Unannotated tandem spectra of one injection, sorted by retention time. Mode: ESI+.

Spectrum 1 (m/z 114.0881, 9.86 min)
-----
101.499: 16
114.090: 100
-----

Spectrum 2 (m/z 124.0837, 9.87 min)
-----
108.037: 1
124.085: 100
-----

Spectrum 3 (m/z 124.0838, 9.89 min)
-----
80.947: 1
83.057: 1
115.960: 1
124.085: 100
-----

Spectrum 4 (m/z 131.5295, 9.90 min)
-----
111.017: 13
112.016: 23
114.059: 28
115.966: 26
121.969: 100
126.966: 26
-----

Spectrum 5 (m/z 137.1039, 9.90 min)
-----
79.020: 19
101.139: 4
117.959: 14
137.107: 100
-----

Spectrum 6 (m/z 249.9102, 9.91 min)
-----
82.941: 10
90.972: 100
166.091: 20
193.117: 28
193.924: 17
195.865: 30
196.141: 11
205.931: 27
209.969: 8
213.003: 20
220.138: 27
221.934: 31
228.149: 20
231.740: 4
248.114: 18
-----

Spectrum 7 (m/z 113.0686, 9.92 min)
-----
95.060: 13
113.070: 100
-----

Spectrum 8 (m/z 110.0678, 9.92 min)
-----
76.676: 17
90.503: 13
99.509: 25
108.516: 18
110.070: 100
-----

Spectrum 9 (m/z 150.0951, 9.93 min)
-----
80.944: 50
82.941: 34
91.055: 56
95.081: 59
109.076: 34
110.053: 57
123.088: 61
132.078: 79
133.076: 100
-----

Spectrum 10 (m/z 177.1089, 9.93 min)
-----
107.073: 12
115.008: 5
119.046: 17
120.054: 12
135.926: 9
159.086: 7
161.112: 11
177.109: 100
-----

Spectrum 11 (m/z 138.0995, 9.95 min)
-----
79.076: 5
97.075: 5
98.093: 8
115.965: 4
122.096: 7
125.958: 5
126.970: 3
138.103: 100
-----

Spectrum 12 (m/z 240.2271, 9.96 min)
-----
90.973: 18
125.132: 9
128.058: 5
169.007: 5
198.219: 24
199.218: 5
200.869: 5
213.891: 4
218.875: 5
223.868: 5
225.864: 5
231.897: 5
240.229: 100
-----

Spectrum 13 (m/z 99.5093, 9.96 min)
-----
74.937: 11
78.999: 12
79.994: 18
83.997: 10
84.990: 11
87.002: 31
88.003: 93
89.000: 46
91.007: 16
93.953: 10
96.009: 20
97.009: 100
98.005: 16
-----

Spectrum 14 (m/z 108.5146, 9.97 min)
-----
81.944: 14
87.001: 63
89.006: 30
90.947: 10
91.963: 8
96.004: 36
98.011: 100
98.909: 5
106.065: 22
-----

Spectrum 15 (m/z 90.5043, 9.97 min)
-----
77.997: 14
78.997: 25
83.996: 69
84.946: 8
84.999: 5
87.003: 64
88.002: 100
88.999: 46
-----

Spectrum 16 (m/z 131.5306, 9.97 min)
-----
88.011: 11
100.014: 14
111.018: 100
112.017: 25
113.960: 39
114.112: 2
115.965: 12
117.972: 13
120.964: 11
121.964: 6
121.981: 14
122.963: 10
124.973: 9
126.965: 28
127.963: 13
128.963: 14
-----

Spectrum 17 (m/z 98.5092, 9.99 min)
-----
74.937: 11
77.998: 18
78.997: 14
82.995: 13
83.996: 14
86.006: 13
87.002: 100
88.000: 54
89.009: 19
90.987: 11
96.007: 34
97.009: 64
-----

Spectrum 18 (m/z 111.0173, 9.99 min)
-----
77.996: 28
78.998: 4
79.992: 4
87.002: 58
88.002: 17
90.005: 17
91.004: 4
95.041: 3
96.010: 5
97.008: 11
98.006: 9
98.957: 4
99.012: 61
100.011: 14
101.007: 3
109.015: 10
111.019: 100
-----

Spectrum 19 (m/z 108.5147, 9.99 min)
-----
79.940: 48
85.946: 25
86.005: 87
87.002: 58
89.011: 90
98.014: 100
99.945: 56
102.947: 31
105.918: 13
107.013: 38
-----

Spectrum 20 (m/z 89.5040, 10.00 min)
-----
77.995: 13
81.936: 2
81.999: 4
82.995: 9
83.022: 1
86.009: 5
87.002: 100
87.100: 2
87.123: 1
88.001: 9
-----

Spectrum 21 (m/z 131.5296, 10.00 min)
-----
87.000: 62
90.903: 55
111.018: 97
112.020: 10
112.969: 36
113.951: 37
115.963: 43
116.968: 100
118.980: 44
119.006: 18
121.963: 50
126.961: 46
127.972: 64
-----

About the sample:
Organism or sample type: Homo sapiens
Mass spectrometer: maXis
Preparation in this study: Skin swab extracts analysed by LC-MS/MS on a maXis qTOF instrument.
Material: skin swab extract
Study: skin swabs
Keywords: skin swabs, lesions
Accession: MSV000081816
